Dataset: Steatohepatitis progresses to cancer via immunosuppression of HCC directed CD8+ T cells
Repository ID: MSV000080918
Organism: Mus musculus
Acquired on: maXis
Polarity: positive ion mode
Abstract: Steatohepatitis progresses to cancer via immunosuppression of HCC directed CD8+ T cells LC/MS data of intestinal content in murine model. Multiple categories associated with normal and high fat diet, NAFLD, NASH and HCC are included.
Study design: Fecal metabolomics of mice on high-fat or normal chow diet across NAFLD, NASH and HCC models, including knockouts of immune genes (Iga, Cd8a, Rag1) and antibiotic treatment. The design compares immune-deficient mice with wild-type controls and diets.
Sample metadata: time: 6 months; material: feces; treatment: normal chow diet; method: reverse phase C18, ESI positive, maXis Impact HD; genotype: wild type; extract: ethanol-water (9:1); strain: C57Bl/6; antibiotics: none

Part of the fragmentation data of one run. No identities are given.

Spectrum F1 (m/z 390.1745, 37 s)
388.1214 11
286.0812 12
258.1368 14
215.1366 12
209.1040 38
198.9659 12
182.0770 100
165.0544 66
164.0629 14
163.0562 66
136.0751 72
132.1038 15
119.0503 13
91.0378 11

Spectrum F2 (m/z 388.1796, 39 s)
388.1747 47
386.1532 20
386.1100 22
325.1119 28
303.1816 21
289.0164 21
250.0666 24
206.0556 27
190.9784 18
182.0790 39
163.0591 100
134.0242 52
129.1009 24
91.0392 25

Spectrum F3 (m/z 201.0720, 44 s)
201.0709 100
195.0190 12
182.0898 10
177.9568 4
176.9828 4
175.1182 25
173.9842 4
173.1260 8
172.1057 12
158.0137 7
155.9737 6
139.9979 8
98.9743 15
86.0950 7

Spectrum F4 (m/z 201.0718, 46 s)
201.0704 100
195.0148 9
183.1138 4
177.9556 4
177.0056 6
176.0249 4
175.1166 18
173.9852 6
172.1078 4
166.0806 5
141.1021 5
116.9850 3
98.9751 6
86.0968 19

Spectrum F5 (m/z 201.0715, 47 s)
201.0722 100
195.0144 15
177.9813 4
177.0036 7
175.1174 27
173.9826 10
172.1087 13
166.0874 7
158.9772 4
155.9742 16
133.9908 4
116.9831 8
98.9748 14
86.0964 35

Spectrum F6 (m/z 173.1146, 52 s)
173.1160 84
155.9717 87
154.0472 26
150.9648 57
143.1198 85
142.9434 20
139.0727 23
137.0073 24
132.9581 100
130.0957 32
129.1058 19
125.9832 26
86.0940 52
84.9607 18

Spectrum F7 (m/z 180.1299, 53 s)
180.1337 100
176.9843 14
175.1188 29
162.0209 13
157.9715 32
157.1324 27
152.9615 15
147.1091 36
138.0581 12
136.0272 15
134.9934 18
117.0152 16
95.9708 21
86.0959 63

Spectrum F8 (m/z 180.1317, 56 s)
180.1326 100
175.1171 23
158.9767 14
158.0789 18
158.0209 16
157.9698 23
147.1113 35
140.0028 16
139.9588 16
136.9512 23
130.0859 13
129.1000 30
86.0997 17
84.0795 23

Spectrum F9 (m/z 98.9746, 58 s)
98.9743 100
98.0548 4

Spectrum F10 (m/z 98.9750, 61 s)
98.9742 100
87.0033 13
75.2807 9

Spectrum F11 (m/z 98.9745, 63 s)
99.0454 7
98.9743 100
97.9697 6

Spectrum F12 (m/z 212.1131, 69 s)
203.1071 100
195.0702 22
171.9902 12
167.0149 11
164.0339 10
161.0973 13
147.1080 27
143.9960 17
133.0615 14
130.0852 26
124.0706 11
121.0786 14
120.0774 34
84.0430 17

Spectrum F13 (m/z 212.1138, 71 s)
212.1102 35
205.1176 17
203.1112 100
195.1277 16
171.9872 22
168.9187 19
153.0564 18
130.0838 21
130.0331 23
125.9957 16
120.0784 51
112.9499 17
84.0797 23
84.0429 23

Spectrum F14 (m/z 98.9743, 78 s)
98.9753 100
80.0472 5

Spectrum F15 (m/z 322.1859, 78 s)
322.1839 100
320.1646 19
320.1160 19
306.1824 16
305.1597 35
304.6723 26
261.1171 25
227.0508 17
185.1185 15
180.1348 23
175.1090 18
167.1415 17
158.0607 25
110.0652 22

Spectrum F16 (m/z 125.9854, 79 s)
120.9715 11
108.0456 6
102.9689 12
84.9596 100
82.0052 11

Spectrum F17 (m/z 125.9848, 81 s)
120.9824 8
115.0284 9
112.0042 15
102.9696 7
84.9590 100

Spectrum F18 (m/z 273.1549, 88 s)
257.0636 42
253.0640 46
247.0269 45
243.1387 66
233.1254 45
229.0644 61
225.1259 46
194.0811 43
193.0522 47
192.0955 52
175.1149 100
173.9805 75
155.9708 63
128.0808 47

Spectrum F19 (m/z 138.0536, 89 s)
138.0544 100
120.0389 6
120.0169 4
116.9882 23
108.9556 4
98.9735 19
94.0646 8
90.9469 4
78.0362 5
77.0366 3

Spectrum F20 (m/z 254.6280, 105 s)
253.1149 100
248.1458 4
207.1085 20
175.1157 10
173.9830 5
167.0885 5
166.0863 72
162.0899 4
141.0627 5
129.0994 10
121.0847 8
120.0794 54
86.0956 11
84.0805 5

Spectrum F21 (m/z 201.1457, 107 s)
201.1458 100
195.9604 15
175.1180 21
159.0379 11
158.0884 14
149.0074 9
141.9590 13
116.0677 9
115.0684 10
112.0785 9
98.9740 36
86.0970 78
84.0829 18
84.0422 13

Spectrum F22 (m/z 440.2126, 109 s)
440.2167 31
438.2223 11
396.1489 8
356.1561 11
355.6607 35
355.1604 100
235.1178 8
217.1178 10
199.1074 10
171.1115 33
156.0763 9
143.1158 21
129.1001 13
110.0697 12

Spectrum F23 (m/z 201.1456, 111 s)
201.1452 70
195.0067 13
175.1174 82
175.0407 10
169.1299 10
167.0506 11
159.9961 10
136.9528 13
135.0612 16
134.9984 17
118.9413 12
98.9737 19
87.0966 13
86.0961 100

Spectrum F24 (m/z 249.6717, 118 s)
248.1090 34
232.0943 35
227.1739 17
224.1812 14
199.1804 18
197.1241 13
175.1170 39
156.0791 24
148.0928 14
134.0961 15
129.0654 13
120.0786 23
114.0930 17
86.0965 100

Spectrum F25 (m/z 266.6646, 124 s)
265.1519 31
261.1562 4
233.1632 10
219.1478 6
185.1239 4
175.1150 6
147.1153 5
130.0864 5
129.0999 4
121.0820 6
120.0799 100
118.0858 5
110.0694 5
86.0968 18

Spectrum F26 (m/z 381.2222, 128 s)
381.2197 83
379.2002 24
378.7134 23
372.2185 21
348.1847 15
251.1488 27
248.1575 15
213.1234 18
199.1398 28
187.1455 15
185.1299 35
130.0863 28
129.1044 22
86.0963 100

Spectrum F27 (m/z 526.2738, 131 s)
526.2746 100
524.7488 18
524.2754 22
524.2431 30
523.7720 19
215.1402 14
212.1028 10
205.0921 12
202.1200 15
201.1206 32
173.1272 77
173.0883 10
120.0791 16
86.0956 27

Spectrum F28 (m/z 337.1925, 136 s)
335.2042 48
335.1843 67
292.1975 34
258.1221 50
230.1218 32
187.1034 39
187.0886 32
185.1597 40
175.1172 40
159.0881 46
129.1001 100
120.0790 60
116.0738 35
86.0959 89

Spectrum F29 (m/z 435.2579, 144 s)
435.2621 17
329.6823 38
329.1803 100
329.1403 9
318.1757 15
301.1498 8
227.1028 14
213.1572 46
204.1306 14
199.1046 11
186.1671 7
185.1621 57
129.1014 6
86.0958 31

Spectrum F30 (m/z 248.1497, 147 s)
248.1511 100
241.0324 9
229.1964 28
227.1458 23
227.1027 8
226.0900 19
225.0899 83
212.1676 9
211.1547 9
160.0005 11
155.1195 30
124.0857 9
120.0600 8
119.0500 16

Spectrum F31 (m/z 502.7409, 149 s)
502.7470 30
500.3030 20
500.2354 13
372.6923 11
372.1950 27
371.6929 100
235.1065 37
217.0762 13
215.1319 15
211.1422 13
183.1472 13
129.1001 16
120.0765 12
86.0958 22

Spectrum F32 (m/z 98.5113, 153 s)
96.0082 15
87.0041 100
77.9992 27

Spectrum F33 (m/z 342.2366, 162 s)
342.2315 76
300.1621 11
253.0841 11
229.1520 100
227.1699 17
213.1578 74
199.1787 15
185.1637 28
185.1267 13
183.1467 21
171.1103 14
137.0577 12
120.0777 11
86.0937 36

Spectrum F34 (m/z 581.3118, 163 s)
581.3130 100
579.5788 17
579.2799 33
578.2835 72
572.8076 35
563.2919 31
520.8973 24
509.7365 17
455.2426 18
379.2022 20
242.1471 19
215.1366 56
171.0749 17
155.0835 18

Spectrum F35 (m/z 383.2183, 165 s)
383.2196 100
359.2184 8
260.1032 18
246.1784 9
243.0749 7
215.1361 7
214.1564 6
196.1391 7
147.1097 11
143.1175 8
130.0842 8
120.0793 11
104.0510 23
86.0963 13

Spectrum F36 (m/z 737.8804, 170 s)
737.8867 100
736.3796 62
735.8973 41
735.4038 80
734.9111 64
734.3138 28
565.3017 31
564.8066 29
556.3010 22
378.1823 22
358.1651 22
270.1411 29
199.0686 28
127.0858 24

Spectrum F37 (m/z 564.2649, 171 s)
564.2593 100
562.2900 42
561.9074 36
561.6270 39
561.3006 48
561.2371 78
520.2653 41
492.7862 40
262.1320 46
226.1599 45
219.1264 36
213.0854 78
129.0987 71
86.0979 36

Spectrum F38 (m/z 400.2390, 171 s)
400.2357 13
392.7432 18
344.2035 10
343.8698 32
272.1689 11
255.1438 12
185.0900 14
173.1278 14
171.1104 61
157.0962 12
144.1186 10
143.1161 100
121.0832 10
120.0794 88

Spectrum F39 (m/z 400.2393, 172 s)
400.2373 11
392.7410 16
344.2096 11
343.8707 23
318.1786 8
272.1697 11
255.1426 13
229.1528 11
185.0890 17
173.1276 14
171.1113 62
157.0953 18
143.1164 100
120.0789 98

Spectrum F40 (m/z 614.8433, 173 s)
614.8427 100
613.3034 12
612.2783 17
568.2581 16
492.7870 14
413.2128 16
298.1377 16
231.0952 14
189.0842 21
169.1313 17
161.0916 14
155.0802 19
86.0969 12
84.0811 13

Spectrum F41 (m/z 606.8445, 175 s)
606.8463 100
605.3034 13
604.8031 17
603.8190 24
603.3121 13
492.2910 13
251.0993 20
215.1374 15
181.0607 12
169.1308 18
155.0819 16
120.0782 22
86.0960 18
84.0799 16

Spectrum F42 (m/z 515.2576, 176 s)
515.2573 100
513.2471 43
419.7502 64
251.1208 100
215.1363 44
213.1222 38
173.1263 62
171.1101 37
147.1148 38
132.0723 39
129.1006 93
120.0781 70
104.0521 37
86.0960 50

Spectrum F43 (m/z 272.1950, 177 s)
272.1975 31
249.1895 17
231.0678 25
214.1240 16
184.0974 19
174.0612 16
171.1049 18
147.1143 27
129.1005 25
115.0790 15
106.0438 15
86.1182 15
86.0978 100
84.0845 20

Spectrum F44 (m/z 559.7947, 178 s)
559.7975 100
558.2592 23
557.8073 15
557.2532 20
445.2773 17
258.1408 14
229.1158 16
201.1243 23
159.0760 24
136.0716 21
132.0805 19
131.0803 34
129.0997 20
101.0709 18

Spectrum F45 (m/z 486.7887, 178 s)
486.7955 100
485.2701 32
485.1133 21
483.7603 18
478.2875 32
477.7906 21
237.1225 21
199.1786 21
185.1199 20
147.1108 25
136.0760 21
129.1031 18
110.0708 25
86.0971 40

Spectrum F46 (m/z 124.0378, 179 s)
124.0366 100
99.9475 6
79.0544 7

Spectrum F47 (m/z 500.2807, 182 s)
500.2827 18
498.3225 4
498.2563 6
411.6987 3
249.1571 12
229.1521 100
215.1365 15
197.1256 3
183.1475 5
175.1187 3
171.1135 4
136.0747 40
86.0955 8
84.0808 3

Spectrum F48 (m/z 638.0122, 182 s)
638.0100 100
636.2621 14
635.3036 21
632.6220 15
632.0131 20
260.2099 10
215.1408 16
155.0800 24
130.0868 10
129.0997 30
120.0806 10
86.0940 27
84.0817 15
84.0451 10

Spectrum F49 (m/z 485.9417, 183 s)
485.9400 100
483.2840 9
428.2220 8
419.1929 15
378.6765 11
321.1592 8
294.1688 12
271.1722 11
175.1219 10
136.0747 23
129.1008 14
120.0794 12
106.0522 10
86.0959 25

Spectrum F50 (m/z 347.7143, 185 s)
344.1776 20
282.1770 36
267.1713 21
260.1949 22
251.1520 84
251.0794 18
223.1549 72
206.1277 22
176.1133 19
138.0626 18
132.1006 60
120.0795 24
110.0719 45
86.0960 100

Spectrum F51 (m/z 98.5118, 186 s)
97.0096 67
96.0069 100
90.0063 42
88.0073 55
87.0073 96

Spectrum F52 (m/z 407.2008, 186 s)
407.2003 77
405.2241 6
395.7191 6
393.1414 7
351.2102 7
294.1827 6
287.1999 7
246.1207 9
235.1034 14
207.1122 12
155.0813 11
121.0816 8
120.0800 100
104.0535 7

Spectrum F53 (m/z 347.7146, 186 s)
328.1664 16
282.1709 28
251.1484 37
247.1513 16
231.1168 21
223.1545 45
183.1519 18
178.1355 19
132.0968 19
132.0863 22
130.0626 17
110.0708 30
87.1004 16
86.0960 100

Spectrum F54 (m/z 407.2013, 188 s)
407.2017 72
404.8829 15
401.3434 18
390.1559 15
367.1824 18
287.1956 20
243.1323 27
207.1133 16
195.0724 15
169.1286 16
155.0835 21
129.1042 15
120.0799 100
86.0956 24

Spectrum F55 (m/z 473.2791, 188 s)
473.2780 71
471.2374 25
389.2321 23
388.7302 55
388.2238 98
318.1809 17
315.1927 20
314.6917 56
229.1527 20
215.1305 19
171.1110 49
143.1176 66
120.0808 100
86.0963 46

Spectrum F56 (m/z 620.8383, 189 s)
620.8378 100
619.3370 40
619.2994 46
618.3328 40
617.3467 38
606.2619 35
588.2450 36
273.1218 42
229.1523 68
205.0958 74
188.0692 40
155.1173 36
136.0764 54
132.0808 35

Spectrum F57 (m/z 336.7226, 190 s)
328.2216 18
327.7136 31
327.2147 53
318.7250 20
299.2125 63
286.1034 16
234.1510 19
233.1499 21
214.1279 30
156.0644 18
143.0654 20
132.0993 82
127.0905 19
86.0961 100

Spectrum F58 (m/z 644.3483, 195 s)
644.3510 100
642.3256 29
642.2313 17
641.6823 19
641.3313 24
376.1688 17
328.1581 17
307.1216 18
243.1309 17
214.1165 30
201.1052 37
185.1249 18
169.0917 17
120.0805 35

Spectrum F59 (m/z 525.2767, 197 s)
523.2797 26
522.9539 48
522.6036 37
522.3030 23
426.2154 26
425.7155 60
425.2204 100
351.1019 23
288.2009 84
207.1109 24
157.0647 23
120.0789 29
116.0739 25
86.0953 41

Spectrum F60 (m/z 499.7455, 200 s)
499.7514 19
492.7525 7
491.2453 25
490.7416 46
380.1426 7
278.1552 17
229.1517 23
229.1162 57
201.1216 100
156.1014 8
147.1122 8
136.0734 14
129.1005 11
86.0944 17
